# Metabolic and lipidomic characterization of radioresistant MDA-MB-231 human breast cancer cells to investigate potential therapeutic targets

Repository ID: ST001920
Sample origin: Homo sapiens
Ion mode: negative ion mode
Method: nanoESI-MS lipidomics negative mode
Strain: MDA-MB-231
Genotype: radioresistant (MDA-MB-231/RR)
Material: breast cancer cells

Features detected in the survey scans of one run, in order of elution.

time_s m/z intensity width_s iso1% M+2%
91 622.0 3.1e3 3 - -
91 616.6 5.5e3 4 58 -
91 775.6 4.5e3 7 - -
91 618.1 4.4e3 5 48 -
91 540.1 3.8e3 5 - -
91 611.4 6.7e3 10 - -
91 568.4 5.6e3 1 - -
91 1040.6 4.0e3 8 - -
91 832.9 3.8e3 3 - -
91 866.5 3.2e3 7 67 -
91 1031.6 3.1e3 15 - -
91 1088.8 3.4e3 3 - -
91 806.4 5.3e3 7 - -
91 632.8 4.2e3 8 - -
92 614.1 5.8e3 10 - -
92 640.0 3.8e3 6 - -
92 1090.5 3.8e3 2 - -
92 812.3 3.1e3 8 - -
92 597.4 5.7e3 10 - -
92 550.2 5.6e3 8 - -
92 589.1 5.0e3 12 - -
92 809.5 5.0e3 3 78 -
92 511.1 4.8e3 7 - -
92 560.1 4.7e3 7 - -
92 636.1 3.3e3 9 - -
92 818.7 5.7e3 2 - -
92 587.8 5.2e3 9 - -
92 630.9 4.6e3 10 - -
92 888.5 3.8e3 7 - -
92 534.1 3.4e3 6 - -
92 617.1 5.3e3 3 - -
92 1042.3 3.5e3 2 - -
92 634.9 3.4e3 5 - -
92 1062.2 3.2e3 5 - -
92 633.7 3.1e3 6 - -
92 611.6 5.5e3 3 - -
92 1064.3 4.0e3 15 - -
92 744.6 3.9e3 10 - -
92 580.6 3.7e3 2 - -
92 776.6 3.1e3 6 - -
92 1068.4 5.6e3 5 - -
92 632.4 4.4e3 5 - -
92 567.2 4.3e3 1 - -
92 568.7 4.2e3 2 - -
92 751.6 3.8e3 10 - -
92 578.7 3.6e3 3 - -
92 1068.7 3.5e3 4 - -
92 1062.3 3.5e3 11 - -
92 510.1 3.1e3 15 - -
92 561.6 6.7e3 2 - -
92 759.7 5.9e3 1 - -
92 1041.7 3.8e3 3 - -
93 887.6 5.8e3 3 - -
93 509.0 4.9e3 8 - -
93 538.4 4.4e3 3 - -
93 539.7 3.7e3 4 - -
93 748.6 6.6e3 5 - -
93 806.9 6.2e3 3 - -
93 809.4 4.9e3 8 - -
93 1038.6 3.6e3 2 - -
93 764.5 3.6e3 4 - -
93 591.5 3.1e3 5 - -
93 580.0 5.7e3 5 - -
93 863.6 5.7e3 5 - -
93 626.2 4.7e3 6 60 -
93 811.5 4.1e3 2 60 -
93 834.4 4.0e3 18 - -
93 1041.5 3.4e3 3 - -
93 845.4 3.1e3 4 77 -
93 578.2 7.5e3 4 - -
93 569.1 4.9e3 4 - -
93 1014.5 3.8e3 6 65 -
93 639.1 3.1e3 2 - -
93 606.9 6.6e3 6 - -
93 819.5 4.8e3 5 77 -
93 587.6 4.5e3 5 - -
93 766.5 4.1e3 9 74 -
93 1031.1 3.8e3 4 - -
93 863.7 5.5e3 4 - -
93 593.0 4.4e3 8 - -
93 1038.6 3.5e3 5 - -
93 551.7 3.5e3 3 - -
93 1040.1 3.1e3 15 - -
93 568.1 7.0e3 5 - -
93 561.7 6.9e3 1 - -
93 758.0 5.7e3 9 - -
93 539.0 5.5e3 11 - -
93 642.1 3.7e3 12 - -
93 582.2 7.2e3 11 - -
93 807.1 6.5e3 6 - -
93 1066.6 5.1e3 3 60 -
93 1088.3 3.3e3 6 - -
93 764.4 3.1e3 2 78 -
94 608.3 7.4e3 12 - -
94 718.6 6.7e3 1 - -
94 790.5 6.4e3 4 - -
94 559.9 4.7e3 2 - -
94 832.4 3.4e3 11 - -
94 538.1 5.9e3 11 - -
94 836.7 3.5e3 2 - -
94 805.7 4.7e3 17 - -
94 511.1 4.6e3 5 - -
94 722.6 4.4e3 7 - -
94 558.3 4.4e3 3 - -
94 591.2 4.2e3 5 - -
94 556.7 4.1e3 2 - -
94 774.4 4.0e3 13 - -
94 1086.6 3.1e3 5 - -
94 838.5 3.1e3 4 - -
94 601.0 3.1e3 12 60 -
94 818.4 6.9e3 10 - -
94 834.6 5.1e3 2 - -
94 623.9 3.9e3 6 - -
94 831.8 3.6e3 9 - -
94 599.1 3.4e3 12 - -
94 622.1 3.4e3 7 - -
94 883.5 3.3e3 5 75 -
94 865.5 3.2e3 6 - -
94 1040.4 4.4e3 5 92 -
94 750.6 4.1e3 3 - -
94 757.7 3.9e3 4 - -
94 540.2 3.8e3 8 - -
94 746.5 3.6e3 7 - -
94 831.4 3.5e3 6 - -
94 628.2 3.5e3 7 - -
94 1089.2 3.1e3 2 - -
94 533.0 3.1e3 10 - -
94 609.3 7.5e3 4 - -
94 559.4 5.2e3 4 - -
94 557.0 4.9e3 7 - -
94 783.6 4.6e3 6 - -
94 721.5 4.3e3 6 - -
94 1069.5 4.2e3 4 - -
94 551.1 4.0e3 7 - -
94 631.5 3.4e3 3 - -
94 595.7 5.1e3 5 - -
94 759.2 5.1e3 7 - -
94 819.5 4.6e3 5 - -
94 775.6 4.6e3 6 - -
94 888.6 3.8e3 10 - -
94 581.2 3.6e3 6 - -
94 863.9 3.1e3 1 - -
94 1088.5 3.0e3 1 - -
94 1042.2 3.0e3 4 - -
95 613.0 5.8e3 9 - -
95 567.9 4.5e3 2 - -
95 886.6 6.9e3 3 - -
95 632.1 5.5e3 5 - -
95 630.9 5.1e3 14 - -
95 804.5 3.5e3 5 - -
95 817.8 3.4e3 3 - -
95 792.4 3.4e3 3 - -
95 745.5 3.1e3 14 - -
95 748.6 5.8e3 3 75 -
95 567.0 5.6e3 7 - -
95 1067.6 5.2e3 13 - -
95 1067.8 4.7e3 15 - -
95 861.6 4.2e3 5 - -
95 599.4 3.8e3 5 - -
95 511.4 3.8e3 1 - -
95 761.5 6.8e3 5 - -
95 550.4 4.2e3 2 - -
95 805.3 3.5e3 2 - -
95 808.5 6.4e3 4 - -
95 761.7 5.9e3 4 - -
95 639.9 4.5e3 10 - -
95 816.2 3.6e3 11 80 -
95 864.6 3.3e3 5 - -
95 773.5 3.0e3 6 - -
95 784.0 5.7e3 9 - -
95 835.8 5.1e3 3 75 -
95 557.2 4.5e3 5 - -
95 614.4 4.3e3 2 - -
95 618.1 4.2e3 6 - -
95 1058.0 3.1e3 2 - -
95 539.1 6.1e3 3 - -
95 1059.7 3.1e3 3 - -
95 614.1 6.8e3 9 - -
95 611.0 6.7e3 3 - -
95 613.0 6.0e3 10 - -
95 588.4 4.3e3 2 - -
95 834.0 4.2e3 14 - -
95 591.8 3.8e3 1 - -
95 628.1 3.4e3 9 - -
95 832.6 3.4e3 3 - -
96 719.5 5.4e3 5 49 -
96 776.6 3.9e3 4 - -
96 636.2 3.2e3 4 - -
96 511.0 4.0e3 5 - -
96 1088.8 3.5e3 5 - -
96 1058.5 3.3e3 8 - -
96 812.4 3.1e3 2 - -
96 744.6 3.7e3 2 - -
96 804.5 3.5e3 7 - -
96 721.7 3.3e3 2 - -
96 821.4 3.1e3 3 - -
96 887.6 5.8e3 7 - -
96 610.7 5.4e3 1 - -
96 613.4 4.2e3 3 - -
96 716.5 3.7e3 6 - -
96 1062.6 3.3e3 5 - -
96 601.1 3.2e3 5 - -
96 1066.5 4.3e3 18 - -
96 1030.0 3.8e3 3 - -
96 750.5 3.7e3 2 - -
96 781.8 3.5e3 1 65 -
96 1068.4 3.3e3 3 - -
96 792.4 3.1e3 5 - -
96 535.8 6.3e3 6 - -
96 835.6 5.4e3 6 53 -
96 719.6 4.6e3 6 - -
96 577.0 3.9e3 10 - -
96 534.2 3.7e3 5 - -
96 716.7 3.1e3 2 - -
96 600.1 5.1e3 8 - -
96 831.6 4.0e3 5 - -
96 604.9 3.1e3 12 - -
96 1065.9 5.1e3 7 84 -
96 861.6 4.2e3 4 59 -
96 888.7 3.8e3 5 55 -
96 693.5 3.8e3 7 - -
96 557.7 3.4e3 3 - -
97 785.0 6.4e3 2 - -
97 587.8 4.9e3 2 - -
97 819.3 4.6e3 8 - -
97 618.4 3.3e3 3 - -
97 510.3 3.3e3 6 - -
97 806.7 5.0e3 2 - -
97 750.5 4.6e3 2 - -
97 762.8 3.5e3 2 53 -
97 568.2 6.1e3 7 - -
97 607.2 5.8e3 5 - -
97 568.6 4.6e3 1 - -
97 1012.6 3.5e3 6 - -
97 833.3 4.2e3 2 - -
97 1086.6 3.1e3 6 - -
97 510.9 3.1e3 5 - -
97 1071.8 3.0e3 2 - -
97 535.9 6.8e3 7 - -
97 561.3 5.7e3 1 - -
97 783.7 5.6e3 7 - -
97 886.2 4.1e3 1 - -
97 1061.8 3.2e3 1 97 -
97 762.4 5.2e3 5 - -
97 835.5 4.4e3 2 - -
97 615.4 4.0e3 1 - -
97 1012.3 3.2e3 3 90 -
97 648.2 3.1e3 2 - -
97 592.1 6.8e3 5 - -
97 590.1 5.6e3 10 - -
97 550.1 5.2e3 3 - -
97 509.1 4.8e3 9 - -
97 579.2 4.4e3 7 - -
97 624.4 3.7e3 9 - -
97 641.2 3.2e3 6 - -
97 610.9 6.7e3 5 - -
97 886.6 6.5e3 7 - -
97 577.6 5.8e3 5 - -
97 606.3 4.7e3 4 - -
97 834.4 4.4e3 7 - -
97 837.6 3.6e3 7 - -
97 655.9 3.1e3 1 - -
97 764.5 3.1e3 5 - -
98 718.7 6.9e3 2 - -
98 576.0 6.1e3 7 - -
98 534.5 5.2e3 2 - -
98 810.5 4.3e3 8 - -
98 551.1 4.2e3 6 - -
98 810.6 3.9e3 9 - -
98 1039.2 3.4e3 4 - -
98 561.2 7.4e3 4 - -
98 808.9 6.0e3 8 - -
98 835.8 4.6e3 2 - -
98 816.5 3.1e3 9 - -
98 614.9 5.3e3 11 - -
98 863.6 5.3e3 5 - -
98 832.6 4.1e3 7 - -
98 605.0 3.8e3 10 - -
98 1060.7 3.3e3 4 - -
98 655.2 3.1e3 5 - -
98 886.7 7.5e3 1 - -
98 559.1 7.4e3 7 - -
98 558.5 6.8e3 5 - -
98 581.9 4.3e3 1 - -
98 722.3 4.3e3 1 48 -
98 639.8 4.1e3 7 - -
98 635.0 3.3e3 7 - -
98 805.1 3.2e3 2 - -
98 556.9 5.5e3 5 - -
98 615.5 6.0e3 4 - -
98 861.6 4.4e3 4 - -
98 577.3 4.3e3 5 - -
98 762.0 4.2e3 5 - -
98 1062.4 3.8e3 6 - -
98 598.1 3.7e3 3 - -
98 744.5 3.7e3 2 - -
98 1032.4 3.2e3 4 - -
98 595.2 6.8e3 10 - -
98 759.6 6.5e3 3 - -
98 582.5 6.4e3 8 - -
98 613.2 5.6e3 2 - -
98 538.2 4.4e3 1 - -
98 1040.7 3.9e3 9 78 -
98 568.9 3.0e3 4 - -
98 558.7 7.5e3 4 - -
98 790.4 6.2e3 7 54 -
99 805.4 4.9e3 3 - -
99 552.4 3.9e3 1 - -
99 552.3 4.5e3 5 - -
99 750.5 4.1e3 5 - -
99 836.4 3.6e3 6 79 -
99 631.6 3.4e3 4 - -
99 641.0 3.8e3 2 - -
99 634.1 3.5e3 9 - -
99 636.8 3.3e3 1 - -
99 611.3 7.3e3 12 - -
99 598.3 3.8e3 3 - -
99 623.7 3.5e3 4 - -
99 776.5 3.4e3 9 60 -
99 866.4 3.1e3 4 - -
99 565.6 6.0e3 2 - -
99 539.0 5.5e3 9 - -
99 511.3 3.3e3 4 - -
99 550.4 3.3e3 4 - -
99 1057.6 3.1e3 1 - -
99 764.4 3.1e3 6 - -
99 561.7 7.2e3 3 - -
99 1061.5 3.8e3 6 - -
99 537.7 3.8e3 2 - -
99 623.7 3.6e3 17 - -
99 638.8 3.4e3 1 - -
99 1013.7 3.1e3 1 - -
99 569.2 3.1e3 1 - -
99 596.4 7.0e3 4 - -
99 550.1 5.1e3 7 - -
99 766.7 4.5e3 3 - -
99 834.4 4.3e3 8 - -
99 836.4 4.2e3 7 - -
99 1089.4 3.7e3 7 - -
99 820.5 3.5e3 6 69 -
99 1069.5 3.3e3 6 - -
99 628.2 3.2e3 7 - -
99 888.6 3.2e3 1 - -
99 831.1 3.1e3 3 - -
100 748.6 7.1e3 3 - -
100 576.0 4.6e3 11 - -
100 630.5 4.1e3 3 - -
100 540.1 3.9e3 4 - -
100 1042.3 3.6e3 9 - -
100 611.9 7.1e3 3 - -
100 556.6 4.5e3 2 - -
100 1077.7 3.4e3 3 - -
100 775.7 3.3e3 2 - -
100 1060.9 3.2e3 4 - -
100 806.5 5.4e3 4 - -
100 833.6 5.3e3 15 - -
100 809.9 5.1e3 15 - -
100 1062.0 4.1e3 3 - -
100 632.0 4.1e3 3 - -
100 835.2 3.9e3 2 - -
100 1014.6 3.6e3 6 - -
100 549.1 3.5e3 10 - -
100 561.0 6.5e3 8 - -
100 560.3 5.0e3 19 - -
100 1068.6 4.6e3 6 - -
100 552.1 4.3e3 11 - -
100 812.3 3.4e3 3 - -
100 1041.7 3.4e3 5 102 -
100 656.2 3.4e3 3 - -
100 840.5 3.4e3 5 - -
100 789.1 7.3e3 6 52 -
100 633.1 4.4e3 11 - -
100 722.6 4.4e3 3 - -
100 864.6 4.1e3 5 - -
100 1039.3 3.6e3 11 - -
100 693.5 3.5e3 3 - -
100 818.4 7.2e3 4 67 -
100 831.4 4.6e3 2 - -
100 619.2 3.1e3 1 - -
100 886.3 3.0e3 1 - -
100 635.0 3.3e3 12 - -
100 887.6 5.9e3 5 - -
100 593.5 5.1e3 1 - -
100 549.9 5.0e3 3 - -
100 581.5 3.6e3 9 - -
101 1030.2 4.6e3 3 61 -
101 774.5 4.4e3 9 - -
101 591.1 3.7e3 6 - -
101 816.3 3.7e3 12 - -
101 1088.5 3.2e3 6 - -
101 716.5 3.2e3 7 - -
101 576.3 4.7e3 3 - -
101 623.6 3.7e3 2 - -
101 776.6 3.5e3 7 - -
101 592.2 7.4e3 4 - -
101 632.2 5.6e3 10 - -
101 600.0 5.5e3 8 - -
101 719.6 5.2e3 4 - -
101 1066.6 4.1e3 6 - -
101 557.4 3.9e3 4 - -
